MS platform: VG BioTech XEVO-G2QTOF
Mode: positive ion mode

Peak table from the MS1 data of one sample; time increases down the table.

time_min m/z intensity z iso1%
12.00 367.179 2.2e2 - -
12.00 235.178 1.6e2 - -
12.00 379.150 1.5e2 - -
12.00 772.600 1.3e2 - -
12.01 640.521 2.2e2 - -
12.01 337.215 1.1e2 - -
12.02 441.328 2.1e2 - -
12.02 233.084 1.4e2 - -
12.02 706.507 1.3e2 - -
12.02 640.539 1.3e2 - -
12.03 365.172 3.5e2 - -
12.03 485.366 2.7e2 - -
12.03 122.927 2.4e2 - -
12.03 184.988 1.8e2 - -
12.03 662.475 1.5e2 - -
12.04 231.099 2.6e2 - -
12.04 485.357 2.3e2 - -
12.04 158.120 2.0e2 - -
12.04 187.123 1.8e2 - -
12.04 111.020 1.7e2 - -
12.04 633.427 1.2e2 - -
12.05 705.504 2.5e2 - -
12.05 881.612 2.1e2 - -
12.05 182.187 1.4e2 - -
12.05 351.190 3.7e2 - -
12.05 153.136 3.5e2 - -
12.05 226.180 3.3e2 - -
12.05 529.387 2.6e2 - -
12.05 202.182 2.0e2 - -
12.05 100.077 1.7e2 - -
12.05 277.101 1.5e2 - -
12.05 399.190 1.3e2 - -
12.05 233.071 1.1e2 - -
12.06 363.160 2.3e2 - -
12.06 565.153 1.9e2 - -
12.06 573.426 1.6e2 - -
12.07 225.166 3.3e2 - -
12.07 363.152 3.3e2 - -
12.07 130.160 3.2e2 - -
12.07 353.209 2.9e2 - -
12.07 235.132 1.2e2 - -
12.08 136.021 2.6e2 - -
12.08 467.341 2.3e2 - -
12.09 350.178 1.4e2 - -
12.09 232.809 1.4e2 - -
12.10 353.200 1.7e2 - -
12.10 184.983 1.4e2 - -
12.10 255.160 1.1e2 - -
12.11 158.120 2.5e2 - -
12.11 70.065 1.2e2 - -
12.14 429.004 2.9e2 - -
12.14 235.138 1.4e2 - -
12.14 235.179 1.4e2 - -
12.14 198.150 1.3e2 - -
12.14 145.986 1.3e2 - -
12.14 281.247 1.1e2 - -
12.15 525.231 1.3e2 - -
12.16 236.968 2.1e2 - -
12.16 231.098 2.0e2 - -
12.16 130.164 1.6e2 - -
12.16 369.202 1.4e2 - -
12.17 111.023 1.8e2 - -
12.18 170.095 4.0e2 - -
12.18 429.163 1.6e2 - -
12.18 399.179 2.5e2 - -
12.19 236.142 2.5e2 - -
12.19 100.074 2.2e2 - -
12.19 242.282 1.5e2 - -
12.19 428.992 1.4e2 - -
12.21 465.346 2.3e2 - -
12.21 397.158 1.4e2 - -
12.21 429.252 1.5e2 - -
12.21 121.063 1.1e2 - -
12.22 289.139 3.6e2 - -
12.22 171.151 3.3e2 - -
12.22 139.915 1.6e2 - -
12.23 254.154 4.0e2 - -
12.23 236.146 2.8e2 - -
12.23 235.134 1.1e2 - -
12.24 236.963 3.6e2 - -
12.24 367.188 3.5e2 - -
12.24 59.060 1.3e2 - -
12.24 441.267 1.1e2 - -
12.25 565.159 1.8e2 - -
12.25 187.126 1.6e2 - -
12.27 158.117 3.5e2 - -
12.27 231.103 2.8e2 - -
12.27 111.019 2.2e2 - -
12.27 425.157 1.3e2 - -
12.28 124.088 3.4e2 - -
12.28 413.174 1.4e2 - -
12.29 86.080 1.9e2 - -
12.29 379.153 1.5e2 - -
12.29 142.096 1.5e2 - -
12.30 225.166 3.5e2 - -
12.30 226.182 1.8e2 - -
12.30 399.202 1.7e2 - -
12.30 122.925 1.5e2 - -
12.31 114.092 1.2e2 - -
12.32 565.147 2.1e2 - -
12.32 202.179 1.8e2 - -
12.32 381.162 1.6e2 - -
12.33 226.177 2.7e2 - -
12.33 279.091 2.4e2 - -
12.33 140.106 1.2e2 - -
12.33 139.917 1.2e2 - -
12.33 379.142 1.3e2 - -
12.33 305.097 1.1e2 - -
12.34 100.076 2.1e2 - -
12.34 347.187 1.4e2 - -
12.35 381.174 2.3e2 - -
12.36 365.172 3.9e2 - -
12.36 236.141 2.4e2 - -
12.36 363.143 1.3e2 - -
12.36 367.153 1.2e2 - -
12.37 279.100 1.6e2 - -
12.37 353.214 1.5e2 - -
12.38 111.021 2.8e2 - -
12.38 240.162 2.7e2 - -
12.38 139.913 1.4e2 - -
12.38 350.185 1.3e2 - -
12.39 354.414 2.0e2 - -
12.39 351.181 1.5e2 - -
12.39 375.203 1.1e2 - -
12.42 289.138 3.5e2 - -
12.42 560.096 2.7e2 - -
12.42 187.124 1.8e2 - -
12.42 125.084 1.4e2 - -
12.42 525.237 1.4e2 - -
12.42 142.096 1.3e2 - -
12.42 234.955 1.3e2 - -
12.43 569.361 4.0e2 - -
12.43 537.169 3.4e2 - -
12.43 351.199 3.4e2 - -
12.43 124.091 2.1e2 - -
12.43 198.150 1.5e2 - -
12.45 429.242 2.1e2 - -
12.45 391.282 1.9e2 - -
12.45 465.333 1.3e2 - -
12.46 367.191 3.7e2 - -
12.46 422.298 1.4e2 - -
12.46 178.951 1.1e2 - -
12.46 158.120 3.1e2 - -
12.46 231.099 2.7e2 - -
12.46 236.144 2.7e2 - -
12.46 233.082 2.0e2 - -
12.46 187.129 1.8e2 - -
12.46 225.161 1.7e2 - -
12.46 336.201 1.1e2 - -
12.47 337.207 1.9e2 - -
12.47 413.174 1.6e2 - -
12.47 273.109 1.1e2 - -
12.47 321.139 1.1e2 - -
12.48 353.208 3.9e2 - -
12.48 335.206 3.2e2 - -
12.48 102.092 1.3e2 - -
12.49 142.129 3.7e2 - -
12.49 189.962 1.7e2 - -
12.49 275.127 1.5e2 - -
12.49 100.077 1.4e2 - -
12.49 429.004 1.4e2 - -
12.49 559.102 3.6e2 - -
12.49 365.170 3.5e2 - -
12.49 399.197 1.6e2 - -
12.50 365.179 3.1e2 - -
12.50 200.167 2.6e2 - -
12.50 381.161 1.8e2 - -
12.50 207.157 1.8e2 - -
12.50 139.915 1.7e2 - -
12.51 130.159 3.9e2 - -
12.51 363.153 1.7e2 - -
12.51 184.988 1.6e2 - -
12.51 102.073 1.3e2 - -
12.51 561.086 1.2e2 - -
12.52 233.076 1.8e2 - -
12.53 428.995 2.3e2 - -
12.53 122.926 2.0e2 - -
12.53 235.182 1.7e2 - -
12.53 337.215 1.4e2 - -
12.53 273.168 1.1e2 - -
12.56 367.183 3.6e2 - -
12.56 234.960 3.0e2 - -
12.56 363.163 1.8e2 - -
12.56 236.151 1.5e2 - -
12.56 136.025 1.2e2 - -
12.57 413.170 1.2e2 - -
12.59 231.094 1.4e2 - -
12.59 254.154 3.5e2 - -
12.59 187.125 1.3e2 - -
12.60 226.179 3.9e2 - -
12.60 236.135 1.9e2 - -
12.60 182.185 1.4e2 - -
12.60 231.102 1.3e2 - -
12.60 111.094 1.3e2 - -
12.60 241.161 1.2e2 - -
12.61 428.988 1.9e2 - -
12.61 103.953 1.2e2 - -
12.62 202.182 3.0e2 - -
12.62 277.104 1.5e2 - -
12.62 525.225 1.3e2 - -
12.63 130.123 1.4e2 - -
12.63 178.951 1.5e2 - -
12.63 129.110 1.3e2 - -
12.64 233.081 2.7e2 - -
12.64 381.169 2.5e2 - -
12.64 100.075 2.2e2 - -
12.64 235.135 1.2e2 - -
12.65 275.123 1.9e2 - -
12.65 149.022 1.6e2 - -
12.65 391.044 1.4e2 - -
12.65 182.188 1.4e2 - -
12.65 379.152 1.3e2 - -
12.66 429.004 3.1e2 - -
12.66 170.095 2.0e2 - -
12.66 251.183 1.6e2 - -
12.67 225.167 3.2e2 - -
12.67 236.143 2.9e2 - -
12.67 234.955 1.5e2 - -
12.67 142.094 1.4e2 - -
12.67 122.923 1.1e2 - -
12.70 429.241 1.2e2 - -
12.70 369.198 1.1e2 - -
12.71 367.188 3.5e2 - -
12.71 231.098 2.6e2 - -
12.72 202.179 2.6e2 - -
12.72 399.189 2.1e2 - -
12.72 363.152 1.9e2 - -
12.72 277.109 1.4e2 - -
12.72 422.302 1.2e2 - -
12.72 184.982 1.1e2 - -
12.72 251.187 1.1e2 - -
12.73 143.127 1.9e2 - -
12.73 525.234 1.3e2 - -
12.74 116.107 1.4e2 - -
12.78 132.138 1.5e2 - -
12.80 302.893 3.9e2 - -
12.80 449.107 3.1e2 - -
12.80 382.924 1.3e2 - -
12.85 166.985 1.8e2 - -
12.85 156.964 1.5e2 - -
12.85 199.990 1.4e2 - -
12.86 242.983 3.6e2 - -
12.86 108.960 2.2e2 - -
12.86 125.965 2.7e2 - -
12.86 124.955 2.4e2 - -
12.87 140.952 3.6e2 - -
12.87 168.999 2.1e2 - -
12.87 241.880 1.2e2 - -
12.88 110.521 2.8e2 - -
12.88 183.962 1.8e2 - -
12.88 179.990 1.7e2 - -
12.88 151.985 1.2e2 - -
12.89 158.001 2.9e2 - -
12.89 130.007 2.0e2 - -
12.89 149.985 3.6e2 - -
12.89 113.964 2.7e2 - -
12.89 158.006 1.8e2 - -
12.89 127.969 1.6e2 - -
12.89 171.961 1.5e2 - -
12.90 112.521 1.4e2 - -
12.90 176.955 2.6e2 - -
12.90 166.988 1.7e2 - -
12.90 258.920 1.4e2 - -
12.90 178.947 1.1e2 - -
12.91 356.838 3.5e2 - -
12.91 286.906 2.4e2 - -
12.91 156.994 1.5e2 - -
12.91 159.982 1.1e2 - -
12.91 243.881 2.0e2 - -
12.91 355.844 1.8e2 - -
12.91 201.975 1.7e2 - -
12.91 144.978 1.5e2 - -
12.91 281.915 1.2e2 - -
12.92 354.837 3.4e2 - -
12.92 249.914 3.2e2 - -
12.92 213.887 2.7e2 - -
12.92 141.961 2.2e2 - -
12.92 353.828 1.6e2 - -
12.92 160.983 2.6e2 - -
12.92 258.906 2.0e2 - -
12.92 190.957 1.3e2 - -
12.92 154.961 1.3e2 - -
12.92 284.900 1.2e2 - -
12.92 249.910 2.9e2 - -
12.92 149.931 1.2e2 - -
12.92 158.009 1.2e2 - -
12.93 239.887 1.8e2 - -
12.93 243.887 1.4e2 - -
12.94 144.982 3.1e2 - -
12.95 130.006 1.8e2 - -
12.95 153.957 1.2e2 - -
12.95 150.988 1.1e2 - -
12.95 274.857 1.1e2 - -
12.95 146.981 2.1e2 - -
12.95 91.501 2.0e2 - -
12.98 242.979 2.7e2 - -
12.98 181.978 1.9e2 - -
12.98 108.961 1.8e2 - -
12.98 227.987 1.1e2 - -
12.99 186.980 3.8e2 - -
12.99 98.512 3.5e2 - -
12.99 242.983 3.5e2 - -
12.99 109.021 3.2e2 - -
12.99 90.503 2.0e2 - -
12.99 140.991 1.5e2 - -
12.99 313.904 1.2e2 - -
13.00 113.012 1.7e2 - -
13.00 234.950 1.5e2 - -
13.00 166.982 1.3e2 - -
13.02 169.963 2.7e2 - -
13.02 184.960 1.9e2 - -
13.02 145.985 1.2e2 - -
13.02 125.986 1.2e2 - -
13.04 111.984 2.9e2 - -
13.04 141.985 1.6e2 - -
13.04 200.995 1.3e2 - -
13.04 285.874 1.1e2 - -
13.05 98.986 1.6e2 - -
13.06 139.990 2.2e2 - -
13.06 193.930 2.1e2 - -
13.06 172.954 2.1e2 - -
13.07 219.928 1.3e2 - -
13.07 236.938 1.1e2 - -
13.08 142.961 2.9e2 - -
13.08 97.967 1.9e2 - -
13.08 137.966 1.7e2 - -
13.08 111.967 1.4e2 - -
13.08 147.932 1.2e2 - -
13.12 127.969 1.7e2 - -
13.12 152.994 1.2e2 - -
13.12 303.889 1.2e2 - -
13.13 202.953 3.6e2 - -
13.14 176.974 1.2e2 - -
13.15 275.889 1.5e2 - -
13.15 138.481 1.4e2 - -
13.16 147.970 2.0e2 - -
13.17 114.968 1.7e2 - -
13.17 126.955 1.5e2 - -
13.17 276.897 1.3e2 - -
13.17 188.954 1.1e2 - -
13.18 187.960 2.2e2 - -
13.18 114.971 2.0e2 - -
13.18 131.967 1.5e2 - -
13.19 154.966 3.4e2 - -
13.19 208.944 1.1e2 - -
13.19 190.957 1.1e2 - -
13.20 111.984 2.5e2 - -
13.21 163.938 2.0e2 - -
13.21 113.017 1.4e2 - -
13.21 242.896 1.2e2 - -
13.22 172.954 1.5e2 - -
13.22 259.888 1.2e2 - -
13.22 210.937 1.1e2 - -
13.22 111.523 1.1e2 - -
13.25 112.956 1.7e2 - -
13.25 303.879 1.3e2 - -
13.26 180.993 1.5e2 - -
13.26 137.962 1.1e2 - -
13.27 117.936 1.2e2 - -
13.28 96.961 3.5e2 - -
13.28 183.986 3.2e2 - -
13.28 128.971 1.8e2 - -
13.28 145.931 1.8e2 - -
13.31 291.952 1.7e2 - -
13.31 140.998 1.5e2 - -
13.31 131.929 1.3e2 - -
13.31 275.894 1.3e2 - -
13.32 303.884 2.0e2 - -
13.32 114.967 1.9e2 - -
13.33 156.965 3.8e2 - -
13.33 149.930 1.2e2 - -
13.34 161.972 1.1e2 - -
13.35 169.964 2.0e2 - -
13.35 110.520 1.3e2 - -
13.35 114.971 1.2e2 - -
13.35 115.966 1.2e2 - -
13.36 111.967 1.1e2 - -
13.39 201.954 1.2e2 - -
13.40 117.937 1.8e2 - -
13.40 259.891 1.1e2 - -
13.40 200.974 1.1e2 - -
13.41 139.990 1.1e2 - -
13.42 180.990 2.2e2 - -
13.42 169.978 2.5e2 - -
13.43 184.986 3.1e2 - -
13.43 186.982 2.2e2 - -
13.44 156.966 3.2e2 - -
13.44 89.940 1.9e2 - -
13.45 182.959 2.2e2 - -
13.45 172.978 2.1e2 - -
13.45 186.985 1.6e2 - -
13.46 199.986 1.5e2 - -
13.47 223.064 1.2e2 - -
13.47 146.934 1.2e2 - -
13.48 158.004 1.4e2 - -
13.50 258.887 2.3e2 - -
13.50 154.989 2.0e2 - -
13.54 187.963 2.0e2 - -
13.54 136.953 1.9e2 - -
13.54 131.970 1.5e2 - -
